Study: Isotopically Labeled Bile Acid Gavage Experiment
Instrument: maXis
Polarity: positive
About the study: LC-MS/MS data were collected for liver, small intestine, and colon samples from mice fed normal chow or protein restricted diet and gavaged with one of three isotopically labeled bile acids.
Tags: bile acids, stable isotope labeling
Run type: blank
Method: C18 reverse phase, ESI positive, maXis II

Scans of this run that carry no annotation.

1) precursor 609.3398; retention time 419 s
Peak m/z,relative abundance
123.038,8
200.955,7
216.923,6
279.087,5
492.746,7
607.342,8
609.340,100

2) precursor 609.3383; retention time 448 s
Peak m/z,relative abundance
123.042,7
158.967,3
161.021,2
163.110,3
200.953,2
209.084,2
607.331,2
609.340,100

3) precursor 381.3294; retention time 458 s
Peak m/z,relative abundance
111.039,13
123.079,4
129.048,21
131.025,4
145.042,17
169.087,5
193.087,5
237.105,5
363.314,13
365.298,6
366.298,5
381.328,100

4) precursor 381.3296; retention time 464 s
Peak m/z,relative abundance
111.037,11
127.032,12
128.952,6
129.046,16
131.045,4
145.043,18
181.076,4
209.078,7
237.108,5
313.209,4
363.319,17
364.326,10
365.296,5
381.328,100

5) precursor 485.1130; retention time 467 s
Peak m/z,relative abundance
239.124,2
279.163,3
324.894,2
485.112,100

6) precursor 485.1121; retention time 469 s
Peak m/z,relative abundance
90.977,4
485.113,100

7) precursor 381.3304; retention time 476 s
Peak m/z,relative abundance
111.036,15
127.034,8
129.047,21
131.028,6
145.042,16
253.103,5
362.288,4
363.317,17
365.298,10
381.329,100

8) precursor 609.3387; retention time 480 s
Peak m/z,relative abundance
133.083,2
200.951,11
269.134,2
437.201,2
607.324,11
609.340,100

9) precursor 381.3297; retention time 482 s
Peak m/z,relative abundance
111.037,24
112.039,5
113.014,6
127.032,15
129.047,24
130.049,6
131.028,4
145.042,15
223.095,4
293.142,4
363.319,20
365.294,4
366.297,4
379.230,4
381.330,100

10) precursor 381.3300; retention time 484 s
Peak m/z,relative abundance
95.007,4
111.037,13
121.062,5
127.032,13
129.047,33
137.056,6
145.042,22
163.072,5
265.103,4
347.288,6
363.321,22
364.322,4
365.301,6
381.329,100

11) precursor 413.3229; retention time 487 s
Peak m/z,relative abundance
119.085,14
269.142,5
337.193,5
411.297,6
413.322,100

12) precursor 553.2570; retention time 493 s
Peak m/z,relative abundance
80.946,8
158.964,6
209.079,5
293.138,5
351.174,5
419.186,7
550.634,16
551.361,6
551.627,8
553.258,100

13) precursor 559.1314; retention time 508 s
Peak m/z,relative abundance
90.978,2
97.062,1
123.041,1
158.962,2
209.073,1
216.920,1
299.057,1
301.059,1
357.074,1
559.130,100

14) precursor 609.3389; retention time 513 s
Peak m/z,relative abundance
90.976,1
150.993,1
158.964,2
200.951,11
226.947,1
262.935,2
270.864,1
336.921,1
357.162,1
422.420,2
607.333,6
609.341,100

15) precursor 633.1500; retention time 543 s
Peak m/z,relative abundance
137.056,1
158.965,3
181.085,1
184.887,1
216.922,1
223.065,1
226.950,5
235.132,1
252.879,1
287.003,1
291.908,1
295.869,1
300.065,1
301.061,1
354.179,1
357.070,2
358.070,1
361.030,1
432.076,1
631.029,1
633.149,100

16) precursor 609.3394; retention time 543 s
Peak m/z,relative abundance
123.040,2
158.964,1
200.951,20
223.064,3
224.068,2
225.040,2
226.950,2
235.130,1
265.110,1
265.144,1
266.999,2
285.005,2
336.923,3
337.868,1
355.070,9
356.074,1
359.033,3
369.198,1
371.099,1
606.417,1
607.327,10
609.341,100

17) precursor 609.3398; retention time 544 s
Peak m/z,relative abundance
128.958,2
158.964,2
179.066,1
181.082,2
200.952,22
218.917,1
226.951,3
237.108,1
269.000,1
336.931,3
607.325,8
609.339,100

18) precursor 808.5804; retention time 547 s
Peak m/z,relative abundance
146.982,15
158.962,8
184.073,100
185.078,8
200.947,15
216.920,18
226.950,29
264.931,6
336.922,9
354.910,6
437.195,9
472.901,5
603.538,8
625.514,14
626.523,17
749.513,20
750.518,6
808.584,21

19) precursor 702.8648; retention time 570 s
Peak m/z,relative abundance
90.975,7
123.040,4
158.963,31
200.953,11
206.898,5
216.922,8
226.951,100
294.935,10
362.928,7
366.136,4
430.914,5
699.478,5
700.489,5

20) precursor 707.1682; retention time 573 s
Peak m/z,relative abundance
90.972,1
123.041,1
158.963,2
167.065,1
174.952,1
181.085,1
195.098,1
200.954,3
206.895,1
216.924,2
218.921,1
226.950,4
228.952,1
232.908,1
242.942,1
336.925,1
355.074,1
356.067,1
357.069,1
379.316,1
691.601,1
707.169,100

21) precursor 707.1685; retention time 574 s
Peak m/z,relative abundance
90.977,3
158.964,9
174.952,6
175.037,5
197.079,4
200.952,32
216.923,8
226.949,15
227.954,4
242.941,3
310.833,4
367.180,4
368.881,7
369.186,3
645.503,3
691.603,5
692.602,4
705.532,3
707.169,100

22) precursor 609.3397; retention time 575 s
Peak m/z,relative abundance
123.044,2
158.964,4
200.952,44
201.956,2
209.080,2
216.920,2
226.951,4
336.927,5
607.329,6
609.341,100

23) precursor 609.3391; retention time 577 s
Peak m/z,relative abundance
123.039,2
158.966,2
200.952,33
205.044,2
226.953,2
336.928,4
607.323,8
609.340,100

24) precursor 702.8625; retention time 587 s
Peak m/z,relative abundance
158.964,22
200.952,16
216.920,9
226.950,100
227.952,6
294.942,6
362.927,18
430.910,10
699.976,4

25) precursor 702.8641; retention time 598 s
Peak m/z,relative abundance
90.976,11
158.965,18
200.953,11
216.922,7
226.952,100
362.923,12
430.914,6

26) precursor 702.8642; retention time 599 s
Peak m/z,relative abundance
90.976,6
158.964,25
200.952,5
216.925,5
226.951,100
227.956,5
294.940,4
362.926,18
430.915,4

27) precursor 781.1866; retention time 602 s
Peak m/z,relative abundance
90.978,5
123.044,7
132.986,4
158.962,7
184.071,10
200.950,21
209.077,5
216.921,16
218.919,4
226.951,33
237.108,5
310.922,7
311.014,5
326.899,7
328.894,5
336.930,7
352.898,4
378.916,9
599.498,4
779.503,4
779.632,6
781.184,100

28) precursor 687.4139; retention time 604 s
Peak m/z,relative abundance
80.948,5
123.039,9
135.002,5
137.057,5
153.050,4
158.963,17
197.078,7
200.951,13
208.896,8
211.097,4
216.921,26
218.918,24
226.951,66
232.915,4
251.125,5
294.932,5
295.154,5
412.862,5
684.582,5
685.432,100
685.560,5
687.414,75

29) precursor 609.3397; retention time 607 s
Peak m/z,relative abundance
158.964,2
200.952,37
216.922,2
226.952,4
336.926,5
607.327,8
609.339,100

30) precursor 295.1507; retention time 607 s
Peak m/z,relative abundance
90.976,100
154.087,4
158.964,34
179.066,9
186.218,5
195.101,5
226.953,4
235.092,6
237.110,19
293.134,5
293.175,5

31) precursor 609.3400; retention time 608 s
Peak m/z,relative abundance
90.977,2
158.965,3
200.952,32
216.924,2
218.919,2
226.950,4
336.926,4
607.329,7
609.341,100

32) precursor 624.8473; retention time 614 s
Peak m/z,relative abundance
158.964,11
200.953,5
216.922,18
218.917,6
226.951,21
540.004,11
622.029,100
623.030,14

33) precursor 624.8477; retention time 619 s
Peak m/z,relative abundance
90.977,5
158.963,10
200.952,7
216.922,17
218.922,7
226.952,36
477.988,4
540.006,12
558.021,5
622.028,100
623.033,20
623.320,6

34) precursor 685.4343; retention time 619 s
Peak m/z,relative abundance
90.975,3
123.042,7
158.964,15
175.034,6
197.076,7
200.951,7
206.892,7
216.922,40
218.920,22
223.096,4
226.951,34
237.108,5
253.105,3
344.866,3
351.179,3
352.896,5
354.891,3
367.167,3
420.886,4
683.561,6
683.629,4
685.438,100

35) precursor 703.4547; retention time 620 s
Peak m/z,relative abundance
90.977,11
158.965,22
200.950,6
216.922,6
226.951,100
362.925,14
701.381,5
701.428,9
701.556,4
703.456,75

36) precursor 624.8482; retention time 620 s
Peak m/z,relative abundance
90.977,6
158.963,14
200.951,7
216.923,20
218.919,5
226.951,26
352.892,4
477.992,6
540.007,11
622.029,100
623.031,20

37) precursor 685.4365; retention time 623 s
Peak m/z,relative abundance
90.975,7
123.041,3
158.965,12
182.087,3
193.082,5
195.098,3
200.949,5
216.922,27
218.920,16
223.090,3
226.950,26
253.102,3
288.948,3
342.866,3
352.900,5
354.893,3
412.853,3
437.186,3
683.362,3
683.440,2
683.549,3
685.436,100

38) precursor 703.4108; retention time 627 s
Peak m/z,relative abundance
123.042,7
158.964,32
181.082,5
200.952,7
216.921,8
226.951,100
294.936,8
362.925,10
430.909,6
645.371,4
671.384,51
672.389,23
701.427,9
701.612,4
703.412,19

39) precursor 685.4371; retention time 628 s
Peak m/z,relative abundance
82.944,3
90.976,3
137.056,5
158.963,8
164.081,2
195.098,2
200.952,6
206.891,4
209.079,4
216.922,19
218.920,11
226.951,28
237.111,3
253.105,2
267.125,3
342.870,2
352.897,4
410.855,3
412.853,2
683.554,3
683.630,2
685.437,100

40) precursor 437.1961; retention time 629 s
Peak m/z,relative abundance
90.976,10
123.041,12
162.997,9
164.081,6
175.033,15
177.087,7
179.068,6
205.083,10
209.076,8
216.925,9
219.098,7
237.111,7
251.087,8
251.126,9
267.121,9
277.140,6
303.140,6
307.151,11
393.299,6
435.224,15
435.298,9
437.195,100

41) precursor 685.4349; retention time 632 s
Peak m/z,relative abundance
82.944,3
90.976,3
123.040,4
137.056,3
158.964,11
195.098,4
200.949,5
206.894,3
209.078,3
216.924,26
218.918,13
223.091,3
226.950,23
237.109,3
253.101,3
255.117,2
352.895,3
410.849,3
683.125,3
683.435,4
683.632,5
685.436,100

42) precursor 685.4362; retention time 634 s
Peak m/z,relative abundance
90.977,7
104.992,2
123.041,6
139.073,3
158.962,13
181.085,7
200.953,4
206.894,4
216.922,29
218.921,12
226.951,28
284.910,2
309.163,3
344.865,3
352.899,3
365.157,2
410.855,4
411.192,2
412.854,3
683.447,2
683.629,4
685.436,100

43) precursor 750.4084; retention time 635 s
Peak m/z,relative abundance
216.923,8
226.951,8
709.381,100
710.385,51
711.380,46
712.381,17

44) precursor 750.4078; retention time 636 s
Peak m/z,relative abundance
216.922,6
226.951,6
709.381,100
710.383,47
711.381,49
712.381,20

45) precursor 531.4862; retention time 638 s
Peak m/z,relative abundance
90.976,2
123.042,4
132.987,4
135.002,1
137.057,4
179.069,2
181.081,2
190.922,2
191.030,2
200.952,17
205.044,2
211.095,2
216.922,2
223.091,2
226.955,1
261.066,1
269.139,2
329.160,2
528.424,2
529.418,3
529.463,3
531.486,100

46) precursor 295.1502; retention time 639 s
Peak m/z,relative abundance
90.976,100
123.041,8
158.964,39
179.065,14
195.099,8
221.110,4
226.951,8
235.130,5
236.103,5
237.110,15
238.114,6
293.136,11
293.173,13
295.150,5

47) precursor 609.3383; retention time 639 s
Peak m/z,relative abundance
90.976,4
132.985,2
137.058,2
153.050,2
158.963,4
159.042,2
181.086,2
200.952,36
216.921,2
218.917,2
226.951,9
237.110,3
253.108,2
255.120,2
336.927,6
606.287,1
607.326,9
609.339,100

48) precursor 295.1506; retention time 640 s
Peak m/z,relative abundance
90.976,100
158.963,32
179.067,23
226.951,7
235.094,10
237.111,18
293.128,4
295.152,9

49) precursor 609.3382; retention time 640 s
Peak m/z,relative abundance
90.977,3
123.040,4
132.986,3
158.965,7
179.103,2
181.084,3
195.099,3
200.952,49
201.956,2
216.921,3
218.919,3
226.952,9
323.143,2
336.927,10
607.324,9
609.338,100

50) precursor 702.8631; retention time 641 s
Peak m/z,relative abundance
90.976,6
158.964,16
216.924,5
226.951,100
227.953,5
294.943,5
362.925,17
671.384,6

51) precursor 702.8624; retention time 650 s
Peak m/z,relative abundance
90.976,5
158.963,25
216.923,5
226.951,100
294.937,4
362.926,21
430.915,6
671.382,4

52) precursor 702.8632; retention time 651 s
Peak m/z,relative abundance
90.977,9
158.963,20
226.951,100
227.956,4
294.938,7
362.923,17
430.914,7

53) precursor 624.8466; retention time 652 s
Peak m/z,relative abundance
90.977,9
158.963,21
200.952,9
216.924,29
218.921,12
226.952,48
477.990,5
540.008,11
558.018,5
622.029,100
623.031,22
623.325,6

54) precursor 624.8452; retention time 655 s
Peak m/z,relative abundance
90.976,8
158.964,26
181.084,5
200.949,5
216.921,32
218.920,10
226.950,53
540.002,11
622.027,100
623.033,14

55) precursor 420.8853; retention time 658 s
Peak m/z,relative abundance
80.948,29
82.945,9
90.976,100
121.061,9
148.935,10
158.964,81
179.067,8
193.079,11
197.078,10
201.049,9
216.924,41
217.083,8
221.080,7
221.113,9
226.949,23
233.764,7
235.125,6
237.107,10
307.149,9
419.200,10
419.280,26
419.309,17

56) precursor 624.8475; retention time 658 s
Peak m/z,relative abundance
90.976,10
158.964,24
200.952,5
216.922,28
218.919,15
226.951,51
540.007,7
622.028,100
623.032,16

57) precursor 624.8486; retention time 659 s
Peak m/z,relative abundance
90.976,13
123.040,7
137.056,6
158.963,27
197.079,6
200.950,10
216.922,29
218.920,8
226.951,51
352.895,5
477.987,9
540.006,16
622.029,100
623.033,17

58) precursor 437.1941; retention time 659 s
Peak m/z,relative abundance
90.976,6
123.040,9
137.056,7
162.998,16
175.035,8
179.066,6
179.104,6
181.085,12
193.085,17
194.088,8
209.077,11
221.114,6
225.074,7
233.116,7
237.112,9
267.126,7
307.154,7
379.169,7
435.192,6
435.228,7
435.268,9
437.193,100

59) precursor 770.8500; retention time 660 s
Peak m/z,relative abundance
90.976,8
158.964,15
200.952,4
216.921,4
226.951,100
293.238,4
294.937,7
362.925,18
430.914,18
767.641,6
768.631,5

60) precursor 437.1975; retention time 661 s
Peak m/z,relative abundance
121.061,7
123.041,11
163.000,5
163.071,6
170.961,5
193.087,6
209.076,9
223.095,7
231.972,5
233.034,5
237.108,13
251.120,5
267.119,5
293.136,7
295.150,5
303.120,6
307.152,8
309.165,5
375.181,7
435.213,10
435.262,9
437.194,100

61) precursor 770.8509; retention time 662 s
Peak m/z,relative abundance
90.976,4
158.962,16
226.951,100
293.134,4
293.239,4
294.939,8
362.925,19
430.912,12
767.653,6

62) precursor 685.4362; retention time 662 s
Peak m/z,relative abundance
90.976,3
123.042,4
137.057,2
158.963,8
179.069,2
181.084,2
195.097,3
200.953,3
209.079,2
216.922,14
218.920,3
226.951,15
235.094,2
237.105,2
255.118,2
343.224,2
369.189,2
412.854,2
619.525,9
627.562,2
683.624,3
685.434,100

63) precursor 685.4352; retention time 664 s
Peak m/z,relative abundance
80.948,2
90.976,3
158.962,8
181.081,4
193.086,2
197.079,3
209.079,3
216.922,16
218.919,9
223.091,2
226.951,22
235.130,5
253.100,2
281.135,3
351.141,2
352.900,3
619.526,4
627.572,4
683.359,2
683.427,3
683.616,3
685.436,100
